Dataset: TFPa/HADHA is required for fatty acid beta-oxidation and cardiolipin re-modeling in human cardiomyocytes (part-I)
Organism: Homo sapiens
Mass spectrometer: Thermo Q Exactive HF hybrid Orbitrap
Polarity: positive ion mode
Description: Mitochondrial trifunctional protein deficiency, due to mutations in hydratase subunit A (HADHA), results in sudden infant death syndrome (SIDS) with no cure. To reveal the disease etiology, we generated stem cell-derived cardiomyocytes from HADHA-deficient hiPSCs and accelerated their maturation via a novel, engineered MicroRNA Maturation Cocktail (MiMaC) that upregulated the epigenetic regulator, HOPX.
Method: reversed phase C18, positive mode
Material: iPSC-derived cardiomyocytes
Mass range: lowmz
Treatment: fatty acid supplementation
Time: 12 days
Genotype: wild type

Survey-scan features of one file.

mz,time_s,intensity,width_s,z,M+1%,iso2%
787.1004,359,2.9e5,3,-,-,-
842.5407,359,2.5e5,3,-,-,-
852.5713,359,1.4e5,4,-,-,-
170.1173,359,1.3e5,2,-,-,-
798.0911,359,3.5e5,4,-,-,-
772.5231,359,2.7e5,4,-,-,-
568.5665,359,1.7e5,4,-,-,-
750.5394,360,6.7e5,7,-,-,-
807.6341,360,6.2e5,4,1,45,-
822.1238,360,4.0e5,4,1,61,-
809.1148,360,2.1e5,2,-,-,-
130.1643,360,2.0e5,12,-,-,-
890.6625,360,1.6e5,2,-,-,-
846.6702,360,1.5e5,7,-,-,-
197.1504,360,1.5e6,5,2,14,-
811.0998,360,1.0e6,5,1,26,-
197.1563,360,1.0e6,5,2,12,-
818.5944,360,8.2e5,5,1,53,-
826.5717,360,6.3e5,6,1,44,-
787.6612,360,4.3e5,5,-,-,-
202.9137,360,1.8e5,5,-,-,-
868.5567,361,7.1e5,6,1,58,44
840.5734,361,3.2e5,4,1,27,-
751.5442,361,3.1e5,8,-,-,-
197.4012,361,7.6e5,5,-,-,-
878.5847,361,5.1e5,4,1,65,-
197.4071,361,4.8e5,5,-,-,-
135.0837,361,4.8e5,16,-,-,-
124.9998,361,1.7e5,4,-,-,-
799.6033,362,9.5e5,5,2,92,-
214.0991,362,7.9e5,10,-,-,-
832.6529,362,3.6e5,5,-,-,-
788.7503,362,2.2e5,5,-,-,-
844.6078,363,4.3e5,5,-,-,-
788.5054,363,3.4e5,5,-,-,-
895.5744,363,2.5e5,4,-,-,-
214.0738,363,3.9e5,4,-,-,-
195.1226,363,2.6e5,5,-,-,-
847.6668,364,1.9e5,7,-,-,-
836.6138,364,1.4e6,4,1,51,-
823.6402,364,3.7e5,4,-,-,-
766.5735,364,3.3e5,4,1,39,-
839.6340,364,2.9e5,3,-,-,-
563.4647,364,2.6e5,2,-,-,-
845.6103,364,1.8e5,6,-,-,-
783.5725,364,1.5e5,10,-,-,-
823.6037,364,1.4e5,4,1,54,-
818.5619,364,1.5e6,3,1,50,15
792.5515,364,9.7e5,4,-,-,-
840.5440,364,3.9e5,3,1,47,-
203.6547,364,1.6e5,4,-,-,-
794.5584,364,1.3e5,5,-,-,-
864.6480,365,9.4e5,4,1,52,18
822.5985,365,1.4e5,4,-,-,-
194.1173,365,3.6e5,138,-,-,-
214.1056,365,3.2e5,15,-,-,-
1074.3059,365,2.1e5,4,1,55,-
793.5553,366,4.5e5,4,-,-,-
199.1804,366,1.4e5,4,-,-,-
1072.3071,366,1.4e5,3,1,102,-
820.6188,366,1.3e5,4,-,-,-
798.6364,366,1.1e6,5,1,54,15
704.6184,366,2.2e5,4,-,-,-
617.5140,366,1.4e5,4,-,-,-
590.4841,367,1.3e5,5,-,-,-
301.2163,367,1.3e5,3,-,-,-
124.0870,367,3.6e5,37,-,-,-
837.6843,367,1.3e5,4,-,-,-
662.5736,368,5.3e5,4,1,54,-
655.4699,368,4.5e5,4,1,34,-
718.6347,368,2.7e5,4,1,61,-
313.2737,368,1.8e5,4,-,-,-
705.6217,368,1.6e5,2,-,-,-
216.9228,368,1.5e5,4,-,-,-
764.5177,368,8.1e5,4,1,39,-
761.6520,368,4.0e5,5,-,-,-
589.4805,368,3.3e5,9,-,-,-
819.5963,368,1.5e5,3,-,-,-
214.9541,368,1.4e5,3,-,-,-
692.5261,368,1.4e5,2,-,-,-
368.2701,368,1.4e5,3,-,-,-
822.4762,368,1.3e5,4,-,-,-
214.0739,368,3.9e5,14,-,-,-
279.1448,368,2.4e5,12,-,-,-
226.9513,368,1.4e5,4,-,-,-
198.1766,369,2.9e5,8,1,16,-
778.5734,369,7.2e5,5,1,46,-
823.6406,369,6.9e5,5,1,76,-
684.2027,369,3.6e5,4,1,60,56
371.2403,369,3.5e5,27,-,-,-
696.6498,369,2.7e5,3,1,34,-
818.5929,369,2.4e5,4,-,-,-
762.6561,369,1.9e5,5,-,-,-
196.1590,369,1.6e5,12,-,-,-
693.5273,369,1.4e5,6,-,-,-
653.6556,370,6.4e5,4,1,50,-
667.6708,370,2.9e5,4,1,43,-
688.5863,370,2.0e5,3,1,31,-
681.4851,370,1.9e5,6,-,-,-
800.5554,370,1.8e5,4,1,57,-
890.6628,370,1.4e5,5,1,42,-
665.5114,370,1.4e6,5,1,48,11
142.0040,370,2.0e5,19,-,-,-
822.6372,371,1.1e6,5,-,-,-
610.5878,371,6.4e5,4,1,50,-
1154.0752,371,2.8e5,4,1,99,-
210.3126,371,1.3e5,2,-,-,-
584.5248,371,4.0e5,9,1,37,-
796.6223,371,2.9e5,5,1,72,-
624.6037,371,2.2e5,3,1,63,-
687.5702,371,2.0e5,5,1,71,-
1075.6921,371,1.5e5,2,-,-,-
604.5066,371,1.4e5,5,-,-,-
214.0671,371,1.3e5,5,-,-,-
778.6165,372,3.9e5,5,1,47,-
217.9690,372,1.3e5,2,-,-,-
756.6347,372,1.9e5,4,-,-,-
686.5718,372,1.7e5,9,-,-,-
609.5929,372,1.6e5,5,-,-,-
716.5586,373,1.6e5,3,-,-,-
776.5564,373,1.5e6,5,1,46,-
840.6476,373,1.2e6,6,1,55,15
798.5384,373,3.4e5,6,1,45,-
813.6832,373,1.9e5,4,-,-,-
371.3153,373,1.5e5,3,-,-,-
186.6391,373,1.4e5,4,-,-,-
218.0845,373,1.3e5,2,-,-,-
772.5846,373,1.2e6,5,1,50,9
831.6949,373,1.1e6,4,1,49,14
550.5560,373,7.8e5,4,1,47,-
790.5313,373,7.2e5,6,1,52,20
773.6542,373,4.9e5,3,1,59,-
853.6769,373,3.6e5,4,1,56,-
821.6512,373,2.9e5,3,-,-,-
605.5509,373,1.8e5,4,-,-,-
190.0499,373,1.6e5,3,-,-,-
804.6317,373,1.5e5,4,-,-,-
637.6609,373,1.5e5,3,-,-,-
156.1131,374,1.4e6,53,-,-,-
313.2735,374,2.4e5,5,-,-,-
196.1591,374,1.9e5,5,-,-,-
746.6048,375,8.7e5,5,1,52,-
575.5036,375,2.0e5,4,1,59,-
153.1386,375,1.8e5,13,-,-,-
638.5741,375,5.7e5,4,1,52,-
337.2738,375,1.9e5,3,-,-,-
805.6784,375,1.8e5,3,1,61,-
631.4699,376,5.1e5,4,1,46,-
822.6006,376,3.6e5,4,1,62,-
694.6345,376,3.5e5,4,1,40,-
794.5667,376,3.3e5,5,1,54,-
680.6190,376,3.0e5,4,1,53,-
592.5663,376,2.4e5,4,1,43,-
825.6557,376,2.2e5,5,1,22,-
830.6483,376,2.0e5,4,1,69,-
803.5751,376,2.0e5,3,-,-,-
816.5477,376,1.7e5,3,-,-,-
218.1207,376,1.3e5,3,-,-,-
614.5482,376,2.0e5,4,-,-,-
429.2401,376,1.8e5,17,-,-,-
135.0838,377,4.9e5,9,-,-,-
214.0991,377,7.2e5,23,-,-,-
693.5274,378,1.7e5,5,1,27,-
196.1790,378,1.6e5,14,-,-,-
214.0310,378,1.6e5,9,-,-,-
214.1088,378,1.9e5,4,-,-,-
579.2925,378,2.1e5,5,-,-,-
130.1532,378,1.5e5,2,-,-,-
218.9198,378,1.4e5,2,-,-,-
537.3948,379,2.0e5,5,1,44,-
794.6033,379,1.8e5,6,1,67,-
691.4180,379,1.7e5,5,-,-,-
602.5196,379,1.3e5,2,-,-,-
436.3418,379,8.2e5,30,1,33,-
132.1382,379,6.1e5,34,-,-,-
664.5884,379,2.2e5,5,1,43,-
663.5669,379,1.8e5,3,-,-,-
757.5929,379,1.4e5,2,-,-,-
720.6496,379,1.3e5,3,1,38,-
706.6344,380,1.7e5,3,1,29,-
657.4852,380,1.5e5,4,1,37,-
601.5196,380,1.3e5,3,-,-,-
325.2204,381,6.2e5,31,1,8,-
770.6032,381,4.7e5,4,1,62,-
338.3417,381,1.8e5,33,-,-,-
665.5115,381,1.3e5,3,-,-,-
132.1382,381,5.4e5,2,1,9,-
125.1073,381,3.7e5,56,-,-,-
464.3733,382,2.9e5,30,-,-,-
798.6369,382,2.4e5,8,-,-,-
157.1165,382,1.4e5,3,-,-,-
840.6477,382,1.1e6,4,1,50,14
664.4572,382,2.0e5,3,-,-,-
751.5611,382,1.4e5,7,-,-,-
824.5540,383,1.2e6,5,1,47,12
1156.7685,383,5.5e5,3,1,60,24
882.5122,383,2.4e5,6,1,59,46
866.6628,383,2.3e5,5,-,-,-
1134.7869,383,2.3e5,3,1,63,-
862.6303,383,2.1e5,3,-,-,-
